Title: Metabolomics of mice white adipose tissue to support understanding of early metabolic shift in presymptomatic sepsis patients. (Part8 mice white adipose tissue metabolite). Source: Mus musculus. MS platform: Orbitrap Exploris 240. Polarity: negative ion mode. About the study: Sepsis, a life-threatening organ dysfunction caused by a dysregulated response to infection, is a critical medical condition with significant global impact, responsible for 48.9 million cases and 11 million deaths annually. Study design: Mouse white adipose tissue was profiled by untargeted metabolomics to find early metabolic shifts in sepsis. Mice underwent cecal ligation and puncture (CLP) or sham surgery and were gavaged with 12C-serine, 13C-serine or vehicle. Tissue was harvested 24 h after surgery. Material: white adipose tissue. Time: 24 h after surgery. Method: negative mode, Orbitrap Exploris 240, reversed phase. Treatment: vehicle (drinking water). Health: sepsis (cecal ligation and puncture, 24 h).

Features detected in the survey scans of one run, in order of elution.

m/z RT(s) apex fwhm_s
338.984 369 1.3e5 3
271.070 369 1.1e5 3
464.165 369 1.1e5 3
336.170 369 9.9e4 3
386.152 369 9.7e4 7
414.236 369 8.6e4 5
394.011 369 8.4e4 3
417.000 369 7.7e4 3
504.284 369 7.1e4 3
494.944 369 6.4e4 3
370.084 369 6.2e4 5
337.977 369 5.9e4 3
394.198 370 2.6e5 4
686.348 370 2.2e5 3
385.257 370 2.0e5 3
372.214 370 1.4e5 3
277.123 370 1.2e5 3
343.110 370 1.1e5 3
394.162 370 1.1e5 3
480.207 370 9.7e4 3
443.174 370 8.0e4 3
359.193 370 7.3e4 3
730.375 370 7.2e4 3
542.263 370 6.7e4 3
297.143 370 6.3e4 5
859.407 371 4.1e5 3
817.396 371 2.3e5 3
552.783 371 1.9e5 4
548.320 371 1.6e5 3
318.167 371 1.6e5 4
545.769 371 8.6e4 3
608.282 371 5.9e4 3
430.231 371 5.6e4 3
142.051 371 2.7e5 3
148.044 371 2.6e5 3
346.162 371 2.5e5 4
471.225 371 2.2e5 3
488.273 371 1.9e5 3
381.116 371 1.7e5 3
452.192 371 1.5e5 3
303.096 371 1.5e5 3
330.113 371 1.4e5 3
344.165 371 1.4e5 3
509.212 371 9.5e4 3
530.209 371 9.3e4 5
530.284 371 8.8e4 2
315.927 371 8.8e4 3
173.082 371 8.4e4 5
334.977 371 8.0e4 3
376.155 371 7.2e4 3
479.213 371 6.8e4 3
462.221 371 6.8e4 3
376.037 371 6.4e4 3
655.426 371 6.3e4 3
587.230 371 5.8e4 2
501.236 372 4.0e5 3
364.036 372 4.0e5 3
531.246 372 3.5e5 3
117.056 372 3.2e5 3
370.002 372 3.1e5 3
354.008 372 2.3e5 3
335.034 372 2.2e5 3
325.005 372 1.6e5 3
556.259 372 1.1e5 3
360.981 372 1.0e5 3
359.974 372 9.8e4 3
333.107 372 7.3e4 3
403.021 372 7.2e4 3
480.964 372 6.7e4 3
337.034 372 6.2e4 3
356.004 372 6.1e4 3
389.984 372 5.6e4 3
485.223 373 3.2e5 3
371.230 373 3.1e5 3
514.214 373 2.2e5 3
407.207 373 2.1e5 3
272.162 373 2.1e5 3
291.102 373 1.8e5 3
436.197 373 1.7e5 3
360.178 373 1.6e5 3
550.300 373 1.5e5 3
691.817 373 1.3e5 2
400.220 373 1.3e5 3
430.210 373 1.2e5 3
434.226 373 1.2e5 3
487.200 373 1.2e5 5
463.216 373 1.1e5 2
565.213 373 7.9e4 3
409.204 373 6.1e4 5
457.192 373 2.2e5 3
712.437 373 2.1e5 3
388.173 373 1.8e5 3
401.204 373 1.6e5 3
683.365 373 1.5e5 3
379.175 373 1.4e5 3
429.161 373 1.4e5 3
101.061 373 1.3e5 3
740.412 373 1.3e5 3
664.360 373 1.2e5 3
470.226 373 1.2e5 3
514.264 373 1.0e5 3
351.143 373 1.0e5 2
315.168 373 9.6e4 3
472.243 373 8.8e4 5
343.199 373 7.9e4 3
406.194 373 7.7e4 3
304.134 373 7.5e4 3
129.056 373 6.4e4 6
362.175 374 1.6e5 3
443.176 374 9.4e4 3
127.870 374 6.1e4 9
498.341 375 4.0e5 3
288.157 375 2.8e5 3
402.150 375 2.7e5 3
324.133 375 2.4e5 3
416.165 375 2.3e5 6
322.118 375 2.2e5 3
400.134 375 2.0e5 3
254.115 375 1.3e5 3
442.304 375 9.6e4 3
373.209 375 8.9e4 3
543.280 375 8.1e4 3
436.134 375 8.0e4 3
817.438 375 7.2e4 3
326.130 375 6.9e4 3
318.149 375 6.6e4 7
258.146 375 6.4e4 6
365.158 375 6.3e4 3
330.167 375 3.5e5 5
322.141 375 3.0e5 3
775.385 375 2.5e5 3
406.050 375 2.0e5 4
312.193 375 1.4e5 3
366.180 375 1.1e5 3
375.121 375 1.1e5 3
392.031 375 1.0e5 2
444.195 375 1.0e5 3
341.183 375 9.9e4 4
396.021 375 8.9e4 3
791.959 375 8.8e4 3
407.107 375 8.6e4 2
446.176 375 8.0e4 3
785.417 376 1.8e5 3
332.183 376 1.5e5 3
637.279 376 1.4e5 3
425.181 376 1.2e5 3
503.198 376 1.2e5 3
466.193 376 1.1e5 3
501.218 376 9.4e4 5
423.202 376 8.4e4 4
389.204 376 7.9e4 6
364.188 376 7.2e4 3
492.247 376 6.9e4 3
308.139 376 6.0e4 3
417.236 377 2.6e5 3
429.236 377 1.9e5 3
759.891 377 1.7e5 3
502.172 377 1.7e5 3
580.188 377 1.1e5 3
352.151 377 8.9e4 4
442.231 377 6.7e4 3
818.421 377 6.6e4 4
610.244 377 6.4e4 3
422.181 377 6.1e4 4
420.210 377 2.9e5 3
486.257 377 2.8e5 3
627.296 377 2.2e5 3
403.220 377 2.2e5 4
549.282 377 2.0e5 3
360.178 377 1.7e5 2
338.149 377 1.1e5 3
576.300 377 1.1e5 3
164.072 377 9.4e4 3
820.434 377 8.5e4 3
414.186 377 8.0e4 3
432.143 377 7.4e4 3
500.199 377 6.5e4 3
354.126 377 6.4e4 3
590.281 377 5.9e4 2
350.136 377 5.7e4 3
301.081 377 5.6e4 3
311.943 378 3.5e5 3
358.198 378 3.3e5 3
300.193 378 1.9e5 4
273.146 378 1.7e5 3
330.204 378 1.5e5 3
344.219 378 1.2e5 2
301.914 378 9.6e4 3
332.165 378 8.2e4 4
362.175 379 2.3e5 3
343.199 379 1.9e5 3
450.095 379 8.5e4 2
686.850 379 7.8e4 3
415.256 379 7.1e4 2
779.430 379 5.9e4 5
319.052 379 3.5e5 3
343.148 379 3.3e5 3
297.143 379 2.9e5 3
743.398 379 2.7e5 2
354.020 379 2.4e5 3
